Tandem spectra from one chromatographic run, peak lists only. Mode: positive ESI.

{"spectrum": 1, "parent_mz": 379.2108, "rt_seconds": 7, "masses": [149.0226,154.9314,172.9413,196.9406,214.9540,216.9735,232.9643,256.9649,256.9958,258.9620,274.9846,275.0162,280.0908,296.9530], "heights": [141,125,107,154,999,80,75,218,231,392,58,62,91,60]}

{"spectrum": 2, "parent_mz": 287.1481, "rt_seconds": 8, "masses": [59.0609,96.9581,106.9628,113.0580,113.0648,116.9709,128.9572,138.9997,167.0321,227.0477,269.1952,270.2184], "heights": [930,358,250,257,386,524,137,999,313,730,795,199]}

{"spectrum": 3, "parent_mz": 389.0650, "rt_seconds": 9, "masses": [116.9671,134.9776,195.0355,371.0505,389.0663], "heights": [296,39,999,250,99]}

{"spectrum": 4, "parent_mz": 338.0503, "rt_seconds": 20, "masses": [71.0385,73.0358,88.0651,90.0610,105.0913,141.0675,177.0439,179.0405,194.0697,230.0478,232.0454,283.0509,285.0466,338.0459], "heights": [198,50,172,48,49,35,999,961,39,34,89,47,205,44]}

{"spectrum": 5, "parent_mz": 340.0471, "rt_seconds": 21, "masses": [71.0380,73.0337,88.0634,90.0625,105.0918,177.0426,179.0401,181.0384,232.0444,234.0443,285.0488,287.0467], "heights": [185,100,108,82,35,289,999,293,65,54,69,135]}

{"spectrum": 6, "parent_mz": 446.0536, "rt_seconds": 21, "masses": [71.0382,88.0646,177.0430,179.0395,181.0358,232.0438,283.0487,285.0470,287.0446,336.0525,338.0482,340.0476,342.0446,391.0568], "heights": [73,57,739,999,181,209,129,584,382,79,454,473,86,88]}

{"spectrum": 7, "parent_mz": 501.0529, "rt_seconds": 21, "masses": [177.0375,177.0528,179.0400,181.0371,232.0405,285.0498,287.0399,289.0502,338.0470,338.0606,340.0480,342.0487,393.0491,448.0419], "heights": [174,222,999,599,272,462,478,162,403,197,859,711,236,202]}

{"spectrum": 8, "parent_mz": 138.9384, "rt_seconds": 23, "masses": [80.9465,96.9169,96.9252,121.0386], "heights": [999,60,60,67]}

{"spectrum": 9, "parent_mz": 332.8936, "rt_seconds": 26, "masses": [136.9404,234.9172,332.8947], "heights": [999,626,164]}

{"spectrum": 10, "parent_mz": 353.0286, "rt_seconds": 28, "masses": [96.9591,112.8952,112.9079,114.8909,172.9071,247.0443,254.8517,254.9709,263.0307,270.9500,270.9763,291.0184,309.0295,353.0239], "heights": [24,149,29,52,98,43,63,79,32,730,65,55,113,999]}

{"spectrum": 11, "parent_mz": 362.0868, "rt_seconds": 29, "masses": [113.0562,136.9758,170.0223,181.9659,242.0045,257.0263,263.9714,265.1053,279.9593,282.1277,301.0210,325.9624,345.0043,345.0196], "heights": [100,99,98,127,336,226,122,637,330,189,375,271,157,999]}

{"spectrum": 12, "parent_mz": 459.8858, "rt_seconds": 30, "masses": [114.8926,136.9437,279.9475,295.9232,321.0694,359.0016,361.9679,377.9383,400.0359,400.0721,421.9337,423.9255,423.9485,459.8887], "heights": [39,51,85,47,121,41,93,191,744,36,404,180,49,999]}

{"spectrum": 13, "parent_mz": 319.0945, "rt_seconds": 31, "masses": [94.9296,136.9368,138.9384,160.9034,176.9398,218.9456,220.8999,220.9402,236.9111,236.9638,237.0908,259.0184,274.9087,319.0967], "heights": [97,396,494,35,36,129,156,118,190,56,42,59,136,999]}

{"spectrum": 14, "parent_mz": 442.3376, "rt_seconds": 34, "masses": [59.0524,117.0911,133.0865,175.1327,195.0424,233.1752,291.2135,309.2233,327.2914,367.2661,405.9614,423.9562,425.3102,442.3341], "heights": [131,143,34,152,20,174,29,26,26,65,152,20,999,685]}

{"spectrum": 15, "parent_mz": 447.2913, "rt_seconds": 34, "masses": [59.0617,60.0668,105.0697,201.0457,253.0899,282.1528,327.0963,386.9205,389.1836,393.2803,411.2850,430.1874,430.2016,447.2888], "heights": [205,28,24,58,29,24,26,28,50,85,80,62,34,999]}

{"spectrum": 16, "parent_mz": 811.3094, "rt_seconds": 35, "masses": [425.1383,425.1789,434.2895,434.3100,435.3137,436.3173,453.1503,453.1822,750.9443], "heights": [999,31,32,32,152,138,70,81,56]}

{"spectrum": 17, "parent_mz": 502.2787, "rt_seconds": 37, "masses": [70.0663,88.0772,119.0863,135.0800,281.1396,295.1146,415.2112,485.3535,500.6757,500.7256,502.2795], "heights": [10,244,100,24,18,6,212,6,11,9,999]}

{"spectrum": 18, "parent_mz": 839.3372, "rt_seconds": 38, "masses": [414.2181,425.1347,453.1677,839.3367], "heights": [28,290,999,116]}

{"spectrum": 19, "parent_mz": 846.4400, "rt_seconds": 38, "masses": [119.0867,135.0811,281.1395,415.2116,432.2377,846.4393], "heights": [114,34,67,999,442,178]}

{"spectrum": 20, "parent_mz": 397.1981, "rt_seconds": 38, "masses": [112.8985,119.0858,149.0249,150.0278,171.1158,254.9751,256.9716,277.0208,300.0446,337.0545,379.3255,380.2140,380.2730,397.1981], "heights": [33,732,75,121,96,49,37,96,53,28,45,45,90,999]}

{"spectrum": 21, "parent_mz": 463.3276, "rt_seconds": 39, "masses": [88.0774,119.0912,293.1899,295.1267,302.1895,376.2611,418.2120,463.3263], "heights": [106,21,33,22,45,994,20,999]}

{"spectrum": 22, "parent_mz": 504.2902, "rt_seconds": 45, "masses": [88.0776,89.0789,119.0866,120.0883,253.9739,282.1364,383.9675,401.9717,415.2098,416.2221,417.2209,443.9868,487.2332,504.2846], "heights": [145,34,84,38,36,29,110,32,66,68,115,158,31,999]}

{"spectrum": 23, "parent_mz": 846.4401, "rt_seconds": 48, "masses": [119.0866,135.0805,281.1379,415.2112,432.2380,846.4363], "heights": [99,29,57,999,270,110]}

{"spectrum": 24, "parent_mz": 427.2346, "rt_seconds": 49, "masses": [59.0639,59.0862,104.9922,196.1792,207.1119,232.9894,263.0844,344.9801,363.2775,427.2350], "heights": [328,12,37,14,11,102,8,19,20,999]}

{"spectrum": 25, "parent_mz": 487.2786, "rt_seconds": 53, "masses": [59.0627,73.0786,195.0343,232.9894,293.2062,324.8846,331.0364,382.9802,427.0047,427.0355,427.2233,451.3804,470.3620,487.2799], "heights": [179,24,38,18,6,7,7,9,39,13,11,6,6,999]}

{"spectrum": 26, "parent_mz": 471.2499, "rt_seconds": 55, "masses": [59.0626,116.9680,134.9753,134.9885,152.9896,195.0358,390.9692,400.3327,411.0541,418.3483,436.3446,453.3654,454.3479], "heights": [76,116,23,21,21,999,22,22,22,43,21,31,68]}

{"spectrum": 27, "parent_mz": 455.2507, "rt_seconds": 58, "masses": [59.0621,232.9816,334.9391,335.0506,335.1969,337.2019,373.1936,395.1935,420.3125,437.2104,438.3316,453.7112,455.2523], "heights": [280,30,15,30,22,25,14,22,35,17,28,25,999]}

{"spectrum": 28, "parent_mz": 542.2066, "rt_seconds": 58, "masses": [104.1071,124.9986,184.0731,337.0219,413.0526,469.1174,524.3115,525.1793,542.2081], "heights": [51,23,455,49,197,823,97,999,172]}

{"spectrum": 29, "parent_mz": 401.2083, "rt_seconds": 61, "masses": [59.0630,119.0851,214.9557,240.1358,258.1461,258.9747,289.0676,296.9565,338.9727,340.9573,341.1025,345.1335,383.3280,383.9689], "heights": [999,44,72,81,44,43,102,328,40,94,65,67,81,42]}

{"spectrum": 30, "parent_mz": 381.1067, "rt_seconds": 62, "masses": [154.9321,172.9417,200.9749,239.0009,240.9959,260.9088,260.9586,278.9735,299.1620,321.0053,321.1429,347.0048,364.3036,381.1118], "heights": [40,68,43,91,37,42,174,62,34,110,29,31,50,999]}

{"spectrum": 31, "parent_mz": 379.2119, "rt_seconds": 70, "masses": [100.1112,149.0201,154.9371,161.0948,196.9411,214.9556,232.9635,256.9312,256.9658,256.9961,258.9640,275.0125,276.9742,333.2265], "heights": [442,526,364,400,240,999,284,170,383,192,461,264,398,388]}

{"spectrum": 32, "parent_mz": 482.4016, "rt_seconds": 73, "masses": [86.0983,89.0584,133.0869,184.0725,223.0611,283.0377,283.1758,429.3298,447.3308,447.3507,464.3050,465.3594,465.4526,482.4040], "heights": [56,52,179,999,65,42,353,154,78,164,233,147,40,655]}

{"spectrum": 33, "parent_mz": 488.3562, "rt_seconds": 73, "masses": [57.0718,89.0577,121.0646,133.0863,165.0918,177.1128,209.1157,233.1895,277.2198,315.1784,359.2069,453.3424,471.3269,488.3553], "heights": [24,21,54,58,50,31,38,51,89,22,281,15,504,999]}

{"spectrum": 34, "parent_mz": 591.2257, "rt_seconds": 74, "masses": [114.9689,116.9692,134.9767,195.0348,532.2455,574.4021,591.2245], "heights": [21,99,28,999,83,31,58]}

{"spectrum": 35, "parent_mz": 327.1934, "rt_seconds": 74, "masses": [59.0691,98.9793,119.0880,147.0789,152.0621,153.0655,168.0541,198.1211,215.0176,215.0329,233.0370,251.0382,251.0505,327.1915], "heights": [264,342,999,347,514,743,222,242,252,587,611,181,907,725]}

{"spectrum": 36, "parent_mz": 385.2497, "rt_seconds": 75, "masses": [59.0623,119.0873,256.9639,265.1476,367.9979,368.2809,368.3811,385.2465], "heights": [788,118,104,106,42,166,166,999]}

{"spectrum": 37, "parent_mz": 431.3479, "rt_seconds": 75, "masses": [59.0624,116.9697,195.0370,237.0817,414.2832,431.3469], "heights": [619,31,143,165,14,999]}

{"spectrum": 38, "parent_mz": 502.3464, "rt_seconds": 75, "masses": [88.0792,119.0928,121.1041,177.1146,203.1828,247.2037,281.2495,330.2839,360.1313,361.2735,467.3431,485.3688,485.3804,493.8289], "heights": [43,37,37,30,63,54,57,52,119,999,49,38,131,160]}

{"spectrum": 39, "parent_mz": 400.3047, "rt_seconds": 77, "masses": [119.0885,121.0639,133.0869,149.0264,165.0916,183.1067,199.0705,233.1854,271.1531,277.2199,299.1842,300.1643,383.2747,400.3001], "heights": [77,164,142,69,178,69,72,104,816,71,69,113,999,657]}

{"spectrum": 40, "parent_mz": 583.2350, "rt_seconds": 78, "masses": [114.9539,116.9686,134.9784,152.9848,195.0368,297.1213,329.0021,371.0538,389.0659,524.2224,565.0831,565.1217,583.2387], "heights": [21,105,21,29,999,23,24,886,309,161,140,31,111]}

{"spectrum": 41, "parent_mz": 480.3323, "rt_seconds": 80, "masses": [207.0354,223.0639,281.0536,281.0790,297.0790,299.0619,339.2557,339.2766,408.7455,417.3287,462.2785,463.2269,471.8351,480.3300], "heights": [407,412,618,211,569,217,347,347,254,193,203,474,273,999]}

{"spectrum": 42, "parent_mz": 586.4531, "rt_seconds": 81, "masses": [89.0614,133.0865,177.1147,195.0315,327.1929,392.3148,415.2614,415.2874,526.2778,551.5247,569.3989,569.4335,569.4611,586.4533], "heights": [51,53,48,22,23,50,185,26,29,44,34,89,26,999]}

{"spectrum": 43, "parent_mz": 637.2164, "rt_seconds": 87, "masses": [59.0631,133.0858,292.2359,293.2370,294.2350,493.2804,494.2883,520.3282,520.3478,577.3745,619.4226,620.4343,635.1938,637.2190], "heights": [124,8,8,8,7,6,8,7,6,10,14,73,7,999]}

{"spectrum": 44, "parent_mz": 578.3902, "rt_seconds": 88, "masses": [104.1077,184.0742,459.2408,498.4203,502.3275,518.2502,518.3229,520.3382,578.3935], "heights": [38,114,34,27,78,24,143,999,113]}

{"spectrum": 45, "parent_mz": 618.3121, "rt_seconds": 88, "masses": [104.1082,267.1219,319.1949,323.1870,433.1908,443.1924,455.1904,489.2606,502.2550,527.2910,527.3150,545.3179,558.2858,618.3051], "heights": [48,32,66,21,37,15,36,24,86,16,15,39,180,999]}

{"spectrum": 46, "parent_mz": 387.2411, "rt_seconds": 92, "masses": [59.0634,195.0387,267.1633,285.1682,285.1976,326.2061,327.0741,327.1825,327.2083,345.2339], "heights": [29,79,999,203,20,36,47,212,101,30]}

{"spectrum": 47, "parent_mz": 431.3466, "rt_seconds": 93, "masses": [59.0629,116.9689,195.0340,237.0825,251.1859,273.1825,311.1996,311.2135,329.2126,371.2625,371.3224,389.2657,431.3461], "heights": [568,80,268,377,90,57,26,48,18,19,19,19,999]}

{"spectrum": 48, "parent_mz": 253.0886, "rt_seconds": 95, "masses": [59.0628,88.9370,114.9523,116.9680,134.9784,152.9890,195.0359,253.0890], "heights": [414,32,22,732,60,30,999,126]}

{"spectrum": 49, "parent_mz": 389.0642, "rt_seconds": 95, "masses": [116.9678,134.9793,152.9906,195.0357,329.0086,371.0546,389.0634], "heights": [280,42,26,999,21,203,80]}

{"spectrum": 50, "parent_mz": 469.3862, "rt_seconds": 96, "masses": [69.0723,255.2218,291.2339,349.1660,367.1718,367.3529,391.3403,397.3575,405.3775,409.3555,415.3626,433.3668,451.3705,469.3871], "heights": [54,65,160,106,52,137,64,107,76,65,623,698,56,999]}

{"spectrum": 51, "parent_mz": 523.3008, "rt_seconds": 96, "masses": [86.0971,104.1068,125.0035,184.0743,185.0753,195.0375,505.3329,523.2985], "heights": [10,19,14,439,116,21,26,999]}

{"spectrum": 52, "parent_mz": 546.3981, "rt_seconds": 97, "masses": [86.0971,104.1075,125.0009,133.0851,184.0735,247.2009,258.1115,291.2337,335.2603,363.2910,403.2321,528.3433,529.3717,544.6113], "heights": [37,194,54,41,999,44,30,78,29,27,89,425,438,43]}

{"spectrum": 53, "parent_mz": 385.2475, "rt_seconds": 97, "masses": [59.0633,325.1988,350.2938,368.3947,385.2476], "heights": [999,23,24,45,686]}

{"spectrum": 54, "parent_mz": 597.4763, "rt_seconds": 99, "masses": [59.0624,104.1083,184.0720,459.2494,478.2299,479.2550,496.3387,497.3406,498.3409,513.1898,518.3232,535.2953,580.1902,597.4695], "heights": [103,237,95,149,108,219,301,465,999,149,327,947,158,882]}

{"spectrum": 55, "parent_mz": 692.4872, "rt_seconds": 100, "masses": [184.0737,185.0776,480.3321,496.3242,496.3466,497.3429,498.3448,518.3283,535.3194,589.1807,632.2543,632.2875,675.4742,692.4894], "heights": [80,36,72,55,87,363,999,44,37,35,85,35,153,916]}

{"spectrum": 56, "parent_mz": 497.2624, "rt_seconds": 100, "masses": [86.0980,104.1080,105.1112,125.0001,166.0629,184.0740,185.0770,258.1110,313.2733,314.2755,420.2591,479.3324,495.7558], "heights": [51,245,74,82,25,999,340,26,21,76,33,494,51]}

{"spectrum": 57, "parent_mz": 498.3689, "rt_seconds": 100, "masses": [86.0986,104.1081,105.1108,106.1137,125.0007,127.0050,184.0731,185.0764,186.0778,315.2746,421.2578,480.3346,496.7479], "heights": [60,270,92,35,87,31,999,452,372,72,42,619,45]}

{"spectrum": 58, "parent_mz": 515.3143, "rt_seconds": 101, "masses": [104.1082,162.9524,184.0724,240.1015,286.9397,313.2732,329.2060,419.2473,431.1891,476.7626,478.2615,478.3277,485.7770,515.3101], "heights": [114,21,21,28,14,36,17,22,42,13,38,170,56,999]}

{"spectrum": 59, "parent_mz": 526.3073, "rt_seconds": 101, "masses": [89.0599,104.1115,133.0879,177.1140,277.2251,327.1993,327.2178,459.2373,475.2092,509.3867,509.4217,518.3027,518.3252,526.3092], "heights": [422,193,597,303,252,999,411,325,331,770,428,432,173,814]}

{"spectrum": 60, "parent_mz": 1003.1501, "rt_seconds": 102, "masses": [104.1029,478.3329,496.3396,510.3650,518.3095,518.3220,518.3509,991.6564,991.6824,991.7126,992.6253,992.6558,992.6841,1003.1520], "heights": [9,80,204,25,41,29,58,149,69,18,44,52,135,999]}

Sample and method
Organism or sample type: Homo sapiens
Clinical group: bipolar disorder (type I)
Material: fasted plasma
Method: positive mode QTOF
Study: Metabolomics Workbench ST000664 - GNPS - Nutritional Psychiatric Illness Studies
